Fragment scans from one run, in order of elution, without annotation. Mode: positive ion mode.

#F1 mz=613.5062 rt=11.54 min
mz;INTENSITY
95.0846;0.386
105.0689;0.169
107.0844;0.184
109.1018;0.301
119.0864;0.383
121.1012;0.334
123.1146;0.239
131.0860;0.265
133.0995;0.296
135.1160;0.375
137.1308;0.154
145.1002;0.259
147.1171;0.397
149.1325;0.347
159.1169;0.417
161.1318;0.254
163.1474;0.197
173.1340;0.421
175.1480;0.317
185.1317;0.200
187.1474;0.225
189.1636;0.168
201.1631;0.160
203.1803;0.153
241.1902;0.177
243.2103;0.180
259.2061;0.353
261.2206;0.769
263.2365;0.192
333.2432;0.225
335.2594;1.000
336.2596;0.298
337.2742;0.495
521.4362;0.171
539.4451;0.232
595.4714;0.377

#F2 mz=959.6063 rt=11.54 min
mz;INTENSITY
335.2587;0.064
519.2861;0.056
681.3474;1.000
682.3497;0.329
683.3539;0.077
797.5162;0.155
798.4988;0.047

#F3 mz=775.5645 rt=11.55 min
mz;INTENSITY
95.0854;0.054
109.1012;0.067
121.1010;0.088
123.1165;0.040
133.1004;0.080
135.1187;0.076
137.1308;0.050
145.1003;0.090
147.1154;0.091
149.1331;0.053
159.1161;0.075
161.1331;0.064
171.1154;0.049
173.1343;0.122
185.1345;0.048
187.1459;0.070
243.2099;0.089
259.2070;0.107
261.2215;0.292
262.2281;0.059
277.2117;0.043
301.2153;0.059
303.2303;0.090
315.2377;0.048
333.2395;0.044
335.2575;1.000
336.2606;0.321
337.2685;0.114
345.2385;0.045
369.2483;0.050
387.2522;0.070
461.2931;0.052
479.3036;0.039
595.4725;0.072
613.4818;0.148
614.4855;0.112

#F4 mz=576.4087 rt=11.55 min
mz;INTENSITY
133.0819;0.307
177.1124;0.319
309.2764;0.242
378.2138;0.292
403.2109;0.469
405.2043;0.475
459.2747;0.363
537.3123;1.000
538.3196;0.425

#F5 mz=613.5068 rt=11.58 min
mz;INTENSITY
93.0687;0.149
95.0851;0.281
105.0696;0.180
107.0846;0.269
109.1001;0.367
119.0844;0.176
121.1003;0.381
123.1160;0.289
131.0845;0.249
133.1001;0.357
135.1158;0.399
145.1012;0.321
147.1159;0.363
149.1319;0.378
159.1169;0.328
161.1325;0.342
163.1479;0.178
173.1324;0.408
175.1482;0.224
185.1316;0.158
187.1484;0.271
189.1641;0.186
201.1638;0.184
241.1896;0.150
243.2101;0.182
259.2073;0.427
261.2204;0.709
299.2390;0.150
333.2418;0.229
335.2585;1.000
336.2609;0.195
337.2731;0.391
521.4363;0.265
539.4481;0.209
595.4716;0.460
596.4774;0.198

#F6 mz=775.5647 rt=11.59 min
mz;INTENSITY
95.0850;0.041
107.0834;0.041
109.1011;0.041
121.1012;0.072
123.1165;0.039
133.0994;0.050
135.1165;0.076
145.1004;0.053
147.1150;0.060
149.1321;0.056
159.1171;0.081
161.1328;0.049
163.1470;0.039
173.1322;0.062
175.1478;0.046
185.1339;0.038
187.1483;0.055
241.1964;0.057
243.2082;0.061
259.2063;0.098
261.2216;0.237
262.2253;0.047
277.2146;0.052
301.2162;0.040
317.2482;0.037
333.2430;0.046
335.2578;1.000
336.2621;0.222
337.2729;0.076
345.2436;0.043
369.2403;0.077
387.2571;0.043
405.2630;0.038
595.4676;0.054
613.4803;0.147
614.4871;0.061

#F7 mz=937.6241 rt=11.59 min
mz;INTENSITY
95.0822;0.035
121.1012;0.050
133.0974;0.038
135.1176;0.064
145.0497;0.036
147.1160;0.043
161.1320;0.042
163.0594;0.052
175.1467;0.036
187.1454;0.031
243.2143;0.050
259.2062;0.062
261.2209;0.230
262.2254;0.053
277.2165;0.037
307.1974;0.026
309.2236;0.030
317.2457;0.034
333.2422;0.076
335.1899;0.026
335.2590;1.000
336.2619;0.168
337.2722;0.106
338.2847;0.031
351.2386;0.027
369.2519;0.043
387.2539;0.041
405.2636;0.044
479.3025;0.037
497.3176;0.038
595.4738;0.057
596.4733;0.033
613.4850;0.101
614.4775;0.032
757.5349;0.067
758.5380;0.030

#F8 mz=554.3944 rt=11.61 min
mz;INTENSITY
89.0602;0.787
119.0853;1.000
133.0901;0.486
135.1168;0.361
156.0911;0.375
179.1386;0.417
183.1093;0.421
184.1252;0.357
199.0938;0.389
221.1058;0.375
226.1359;0.421
279.2087;0.468
282.2747;0.417
333.1905;0.579
377.2188;0.551
421.2471;0.403
501.3495;0.532
525.3054;0.380

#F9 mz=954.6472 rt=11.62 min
mz;INTENSITY
85.0318;0.027
91.0422;0.033
93.0696;0.051
97.0276;0.027
135.1194;0.040
136.1215;0.038
163.0637;0.036
163.1480;0.035
173.1352;0.035
175.1486;0.046
177.1666;0.057
187.1422;0.032
201.1652;0.044
231.2153;0.027
233.2135;0.034
243.2093;0.072
259.2105;0.031
261.2228;0.199
277.2167;0.028
333.2467;0.031
334.2572;0.036
335.2583;1.000
336.2628;0.136
337.2675;0.106
338.2636;0.039
347.2541;0.029
349.2492;0.030
542.7556;0.028
595.4240;0.032
595.4702;0.070
596.4628;0.040
613.4841;0.189
614.4915;0.061
615.4907;0.028
681.3430;0.143
797.5198;0.033

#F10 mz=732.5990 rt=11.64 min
mz;INTENSITY
86.0951;0.025
109.1026;0.034
121.1024;0.038
124.9931;0.032
134.9806;0.070
147.1150;0.026
159.1193;0.040
165.1243;0.028
183.0680;0.029
184.0445;0.043
184.0727;1.000
185.0757;0.070
186.0758;0.026
201.1682;0.049
203.1865;0.042
204.1808;0.025
215.1874;0.033
221.1549;0.046
231.1736;0.031
247.1703;0.038
262.2491;0.034
275.2008;0.031
277.1826;0.088
278.1919;0.031
280.2651;0.025
319.2332;0.028
357.2767;0.184
414.3019;0.103
431.3005;0.025
552.4882;0.030
553.5062;0.032
561.4814;0.025
581.3029;0.026
589.4492;0.039
621.4316;0.025
729.4506;0.035

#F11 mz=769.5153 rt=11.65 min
mz;INTENSITY
131.0851;0.082
145.0955;0.074
184.0728;1.000
196.1471;0.071
333.2570;0.062
489.2482;0.110
491.2486;0.067
600.4451;0.074
611.4246;0.067
626.5678;0.071
643.4592;0.064
767.4749;0.512

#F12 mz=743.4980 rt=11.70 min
mz;INTENSITY
95.0858;0.099
121.1034;0.118
133.1006;0.161
135.1185;0.188
157.0547;0.131
184.0725;0.447
185.0456;0.129
203.1843;0.111
231.1747;0.109
262.2919;0.107
278.1901;0.102
307.2320;0.338
311.2566;0.156
331.2256;0.109
333.2425;0.250
446.1558;0.113
491.2603;0.965
492.2718;0.555
493.2770;1.000
494.2802;0.288
531.4160;0.117
571.4675;0.352
603.5245;0.245

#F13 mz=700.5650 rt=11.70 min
mz;INTENSITY
111.1186;0.030
135.1164;0.031
184.0726;0.635
195.0016;0.032
219.2117;0.045
227.1470;0.033
231.2126;0.060
232.2095;0.047
236.2356;0.144
237.2392;0.030
240.2268;0.039
248.2368;1.000
249.1890;0.030
249.2433;0.161
250.2477;0.043
251.2548;0.042
258.2337;0.038
262.2519;0.444
263.2538;0.053
266.2517;0.119
267.2458;0.063
272.2549;0.041
275.2051;0.037
280.2581;0.051
312.2459;0.060
325.3130;0.031
490.4557;0.034
502.4592;0.194
503.4645;0.044
504.4749;0.041
505.4739;0.064
520.4752;0.107
573.4953;0.057
574.4825;0.038
587.4480;0.031
700.5558;0.042

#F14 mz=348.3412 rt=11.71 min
mz;INTENSITY
124.1096;0.568
138.0918;1.000
166.1216;0.600
293.1759;0.421

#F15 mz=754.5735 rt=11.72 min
mz;INTENSITY
86.0970;0.018
104.1081;0.017
124.9974;0.016
175.0814;0.011
184.0727;1.000
185.0738;0.018
259.1985;0.015
260.1974;0.014
293.2113;0.013
321.1238;0.011
351.2532;0.011
446.2314;0.011
531.3905;0.014
625.4460;0.015
626.4378;0.018
627.4571;0.033
629.4324;0.032
751.4553;0.014

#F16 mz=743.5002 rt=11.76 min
mz;INTENSITY
95.0860;0.069
97.0290;0.048
109.1026;0.064
111.0437;0.037
127.0423;0.055
131.0816;0.042
135.1150;0.049
148.9944;0.044
161.1271;0.035
173.1292;0.039
176.1395;0.034
184.0738;0.216
185.0408;0.050
185.0776;0.046
193.1961;0.034
195.1394;0.035
203.0594;0.041
216.1838;0.039
217.0159;0.034
307.2263;0.115
309.2351;0.083
335.2155;0.048
469.2774;0.096
491.2589;1.000
491.3723;0.042
492.2669;0.271
493.2773;0.467
494.2880;0.189
571.4567;0.033
573.4846;0.100
601.3392;0.035
741.4875;0.038

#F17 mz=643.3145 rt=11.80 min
mz;INTENSITY
161.0951;0.433
282.2835;0.802
333.1978;0.449
517.3777;0.519
518.3906;0.663
539.2388;1.000

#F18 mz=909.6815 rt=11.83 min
mz;INTENSITY
305.9808;1.000
345.2094;0.494
561.5444;0.494
621.3174;0.470

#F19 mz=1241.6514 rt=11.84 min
mz;INTENSITY
299.1288;0.041
620.3010;0.072
621.1783;0.044
621.3113;1.000
622.3189;0.239
623.3146;0.134

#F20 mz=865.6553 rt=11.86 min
mz;INTENSITY
109.0774;1.000
184.8964;0.699

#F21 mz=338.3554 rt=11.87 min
mz;INTENSITY
83.0858;0.319
91.0563;0.149
93.0688;0.468
95.0849;0.705
97.0650;0.481
97.1005;0.740
100.0743;0.589
107.0838;0.865
109.1003;0.865
111.0803;0.678
111.1158;0.282
114.0904;0.751
121.1002;0.885
123.1161;0.317
125.0958;0.408
128.1073;0.525
135.1158;1.000
137.1342;0.156
139.1123;0.403
142.1245;0.374
149.1303;0.634
153.1243;0.265
156.1379;0.166
163.1492;0.345
177.1635;0.343
181.1580;0.184
184.1701;0.206
191.1808;0.244
205.1968;0.271
233.2256;0.157
254.2484;0.177
282.2803;0.165
296.3318;0.393
297.3341;0.148
303.3050;0.484
321.3140;0.382

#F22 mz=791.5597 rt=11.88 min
mz;INTENSITY
184.0727;1.000
185.0763;0.210
186.0689;0.073
216.1050;0.064
298.2776;0.062
313.2758;0.084
385.2006;0.056
497.3150;0.337
498.3088;0.065
535.2908;0.302
536.2941;0.063
789.4744;0.061

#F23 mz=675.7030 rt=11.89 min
mz;INTENSITY
95.0838;0.022
97.0998;0.033
109.1004;0.024
111.1158;0.044
114.0900;0.036
121.1014;0.038
125.0959;0.022
128.1049;0.041
135.1162;0.062
139.1109;0.025
142.1212;0.039
149.1319;0.060
153.1268;0.024
156.1372;0.039
163.1474;0.042
167.1422;0.024
170.1541;0.043
177.1631;0.034
184.1705;0.033
191.1783;0.024
198.1851;0.036
205.1940;0.025
212.2004;0.039
219.2110;0.021
226.2159;0.042
240.2320;0.043
254.2464;0.046
268.2631;0.027
282.2796;0.034
303.3037;0.181
304.3071;0.046
321.3149;0.307
322.3202;0.070
338.3416;1.000
339.3448;0.237
340.3477;0.026

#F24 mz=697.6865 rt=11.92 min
mz;INTENSITY
148.9961;0.052
159.1187;0.036
248.2375;0.064
260.1950;0.036
260.2369;0.159
261.2416;0.043
279.2356;0.027
360.3253;1.000
361.3298;0.340
362.3289;0.085
522.5228;0.047

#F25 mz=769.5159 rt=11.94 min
mz;INTENSITY
109.0995;0.023
184.0728;0.044
185.0414;0.026
203.0513;0.025
243.0811;0.028
307.2281;0.090
335.2579;0.052
469.2744;0.043
491.2620;1.000
492.2654;0.253
493.2664;0.049
519.2928;0.477
520.3004;0.119
521.3016;0.023
607.4340;0.022

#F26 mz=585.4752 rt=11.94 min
mz;INTENSITY
95.0856;0.524
107.0849;0.372
109.0994;0.475
119.0846;0.446
121.1010;0.815
123.1165;0.407
131.0853;0.352
133.1003;0.791
135.1163;0.936
145.1004;0.699
147.1155;0.893
149.1322;0.550
159.1166;0.769
161.1313;0.690
171.1167;0.486
173.1315;0.877
175.1480;0.356
185.1315;0.340
187.1471;0.447
189.1630;0.390
201.1627;0.301
203.1801;0.332
213.1629;0.550
215.1775;0.618
231.1767;0.341
233.1888;0.400
259.2058;0.382
261.2205;0.674
307.2274;0.801
309.2420;0.326
313.2521;0.299
335.2567;1.000
493.4043;0.521
511.4168;0.351
567.4430;0.831
568.4435;0.315

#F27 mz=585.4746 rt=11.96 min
mz;INTENSITY
93.0691;0.438
95.0848;0.585
105.0692;0.407
107.0845;0.449
109.1000;0.669
119.0844;0.585
121.1006;0.900
131.0853;0.486
133.1002;0.978
135.1159;0.816
145.1008;0.683
147.1169;0.917
149.1325;0.707
159.1163;0.813
161.1324;0.740
171.1155;0.508
173.1319;0.790
175.1472;0.573
187.1476;0.603
189.1632;0.486
201.1633;0.473
203.1799;0.408
213.1620;0.490
215.1801;0.733
231.1750;0.451
233.1904;0.490
259.2061;0.534
261.2215;0.715
307.2272;0.985
309.2412;0.449
335.2579;0.875
337.2719;0.399
493.4033;0.610
511.4138;0.418
567.4397;1.000
568.4443;0.407

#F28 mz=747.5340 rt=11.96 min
mz;INTENSITY
93.0679;0.065
95.0833;0.074
107.0846;0.086
109.0986;0.092
119.0850;0.063
121.1002;0.242
131.0849;0.065
133.0998;0.132
135.1158;0.219
145.1005;0.114
147.1163;0.139
149.1329;0.110
159.1177;0.156
161.1326;0.103
171.1161;0.075
173.1331;0.128
184.0733;0.081
187.1464;0.073
213.1631;0.093
215.1795;0.159
231.1755;0.092
233.1910;0.098
259.2049;0.091
261.1854;0.061
261.2222;0.258
301.2169;0.060
303.2338;0.059
307.2262;1.000
308.2310;0.197
309.2404;0.085
335.2578;0.621
336.2612;0.190
337.2699;0.060
369.2402;0.065
585.4481;0.276
586.4567;0.095

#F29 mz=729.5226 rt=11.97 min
mz;INTENSITY
93.0692;0.142
107.0852;0.207
119.0837;0.206
121.1002;0.372
131.0843;0.229
133.1019;0.279
135.1164;0.373
145.0999;0.194
147.1163;0.319
149.1326;0.115
159.1160;0.399
161.1314;0.259
163.1133;0.115
173.1321;0.174
175.1491;0.135
184.0726;1.000
185.1340;0.116
187.1475;0.170
189.1285;0.136
215.1817;0.146
233.1876;0.142
243.2070;0.111
259.2044;0.144
261.2208;0.315
271.2022;0.131
287.1961;0.156
307.2283;0.393
315.2267;0.115
335.2601;0.289
359.2250;0.126
369.2417;0.156
387.2480;0.130
479.3008;0.115
505.3890;0.261
506.3968;0.154
567.4485;0.115

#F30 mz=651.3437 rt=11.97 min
mz;INTENSITY
459.2188;0.063
460.2201;0.033
473.2318;0.039
485.2346;0.014
486.2072;0.012
486.2447;0.024
487.2139;0.010
487.2495;0.014
503.2406;0.022
504.2425;0.020
513.2325;0.016
515.2381;0.011
531.2363;0.026
532.2631;0.014
545.2582;0.047
546.2444;0.013
549.2847;0.078
550.2905;0.017
551.2977;0.013
559.1748;0.017
559.2703;1.000
560.2738;0.390
561.2766;0.067
562.2817;0.015
577.2845;0.087
578.2787;0.030
579.2897;0.011
587.2654;0.245
588.2686;0.112
589.2734;0.016
591.2977;0.061
592.3000;0.014
619.2905;0.544
620.2938;0.208
621.2960;0.038

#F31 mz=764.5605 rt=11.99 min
mz;INTENSITY
95.0842;0.116
109.1008;0.098
121.1002;0.150
123.1202;0.089
131.0813;0.077
135.1149;0.247
147.1212;0.094
149.1332;0.128
150.1329;0.061
159.1202;0.115
161.1293;0.082
173.1325;0.114
184.0735;0.507
185.0749;0.094
186.0784;0.089
187.1496;0.073
205.1974;0.065
215.1789;0.118
231.1749;0.079
233.1908;0.168
261.2208;0.179
262.2259;0.076
307.2281;0.933
308.2308;0.208
309.2394;0.091
333.2415;0.089
335.2579;1.000
336.2601;0.222
337.2675;0.056
491.2633;0.228
519.2936;0.093
567.4398;0.148
568.4578;0.087
585.4525;0.093
653.4697;0.120
654.4831;0.064

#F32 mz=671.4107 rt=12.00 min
mz;INTENSITY
97.0649;0.015
97.1006;0.018
107.0851;0.018
113.1223;0.013
153.0480;0.013
163.1079;0.014
227.1347;0.018
286.0282;0.161
287.0271;0.022
288.0253;0.046
308.2959;1.000
309.2992;0.205
318.0529;0.122
319.0576;0.018
320.0489;0.034
333.2033;0.045
335.2208;0.030
335.2659;0.020
336.2210;0.016
346.0862;0.075
347.0906;0.019
348.0846;0.015
364.0948;0.091
365.0962;0.023
366.0982;0.027
389.2325;0.036
390.1105;0.014
390.2282;0.017
391.2440;0.014
409.1315;0.018
509.1997;0.016
527.2061;0.032
599.2774;0.013
642.2866;0.036
643.2959;0.023
669.4719;0.142

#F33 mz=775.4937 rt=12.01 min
mz;INTENSITY
97.0276;0.130
121.1000;0.184
131.0860;0.089
149.1283;0.104
161.0970;0.106
167.0389;0.081
184.0703;0.113
215.1794;0.107
261.2174;0.085
293.0176;0.097
299.0821;0.083
305.1183;0.190
307.2252;0.363
308.2327;0.271
311.0754;0.092
332.1509;0.112
335.1519;0.259
335.2567;0.332
381.1570;0.308
382.1628;0.249
469.2783;0.420
470.2826;0.109
493.2653;0.182
494.2671;0.089
497.3090;0.148
498.3145;0.138
521.3088;0.142
694.5779;0.098
712.5804;0.181
713.5882;0.132
771.4875;0.380
772.4963;1.000
772.5935;0.086
772.6207;0.089
773.4899;0.224
773.6053;0.120

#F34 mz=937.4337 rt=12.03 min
mz;INTENSITY
147.1167;0.050
347.1286;0.041
491.2726;0.093
657.3279;0.068
681.3372;0.041
769.4838;1.000
770.4826;0.385
771.4856;0.160
933.5231;0.041
934.1776;0.044
935.1671;0.042
935.4946;0.062
935.5706;0.780

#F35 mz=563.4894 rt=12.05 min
mz;INTENSITY
91.0527;0.105
95.0821;0.090
105.0696;0.101
107.0842;0.165
109.1019;0.047
119.0843;0.178
121.0993;0.088
122.1015;0.054
123.1128;0.074
131.0849;0.095
133.0940;0.047
135.0758;0.055
135.1146;0.169
147.1143;0.107
149.1299;0.199
159.1178;0.133
161.1317;0.118
163.1507;0.061
165.1273;0.052
173.1337;0.126
177.1299;0.071
205.1938;0.113
206.1987;0.067
210.1315;0.047
215.1787;0.570
216.1819;0.071
233.1887;0.375
234.1944;0.158
239.2495;0.056
251.2092;0.047
257.2482;0.086
289.2165;0.083
307.2264;0.591
308.2312;0.201
313.2732;1.000
314.2791;0.242

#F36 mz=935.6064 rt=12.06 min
mz;INTENSITY
261.2198;0.100
311.2389;0.074
313.2700;0.078
347.0907;0.127
491.2575;0.134
519.2786;0.072
568.4551;0.074
657.3495;0.639
658.3476;0.271
659.3360;0.080
681.3502;0.548
682.3534;0.286
683.3505;0.076
769.4858;1.000
770.4843;0.447
771.4849;0.095
773.5203;0.240
774.5164;0.094

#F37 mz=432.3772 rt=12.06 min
mz;INTENSITY
81.0697;0.016
95.0881;0.014
109.1018;0.016
121.0983;0.013
123.0808;0.015
135.0763;0.033
137.0548;0.014
145.1006;0.023
149.0974;0.016
150.0682;0.025
151.0744;0.238
152.0817;0.103
153.0821;0.014
163.0751;0.022
163.1098;0.058
164.0824;0.322
165.0886;0.065
173.0944;0.020
174.1031;0.015
175.0748;0.020
176.0829;0.051
177.0892;0.061
178.0903;0.019
187.1086;0.016
189.0901;0.167
189.1286;0.015
190.0988;0.038
191.1065;1.000
192.1090;0.185
203.1064;0.093
205.1240;0.046
217.1217;0.018
232.1485;0.014
295.2939;0.021
397.3463;0.016
414.3342;0.014

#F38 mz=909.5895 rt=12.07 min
mz;INTENSITY
135.1152;0.067
147.1140;0.075
305.9801;0.087
307.2308;0.125
347.1041;0.098
491.2656;0.227
653.2313;0.061
653.3141;1.000
654.3171;0.444
655.3241;0.113
659.3616;0.730
660.3633;0.149
747.5027;0.264
748.5049;0.210
769.4822;0.448
770.4885;0.295
771.4971;0.076

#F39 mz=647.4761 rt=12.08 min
mz;INTENSITY
95.0831;0.061
109.0986;0.060
111.0439;0.058
183.0424;0.145
213.0817;0.066
239.2397;0.080
313.2803;0.180
335.1817;1.000
336.1833;0.417
337.1889;0.087
353.2327;0.077
365.2910;0.060
391.2119;0.715
392.2093;0.186
393.1956;0.071
521.4186;0.069
644.2914;0.061
645.4827;0.066

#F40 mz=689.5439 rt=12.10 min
mz;INTENSITY
97.0301;0.333
177.0988;0.394
177.1635;0.329
263.1192;0.362
295.2649;0.341
337.2748;0.321
365.1373;0.325
511.4941;0.317
574.4902;1.000

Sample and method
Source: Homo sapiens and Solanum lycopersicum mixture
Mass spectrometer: maXis
Study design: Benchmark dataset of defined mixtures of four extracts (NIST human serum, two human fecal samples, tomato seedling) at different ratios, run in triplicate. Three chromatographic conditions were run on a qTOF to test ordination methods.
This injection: serum percent: 0; extract: 70/30 methanol/water, SPE Oasis HLB; material: mixture of human serum (NIST SRM 1950), human fecal extracts and tomato seedling extract
Title: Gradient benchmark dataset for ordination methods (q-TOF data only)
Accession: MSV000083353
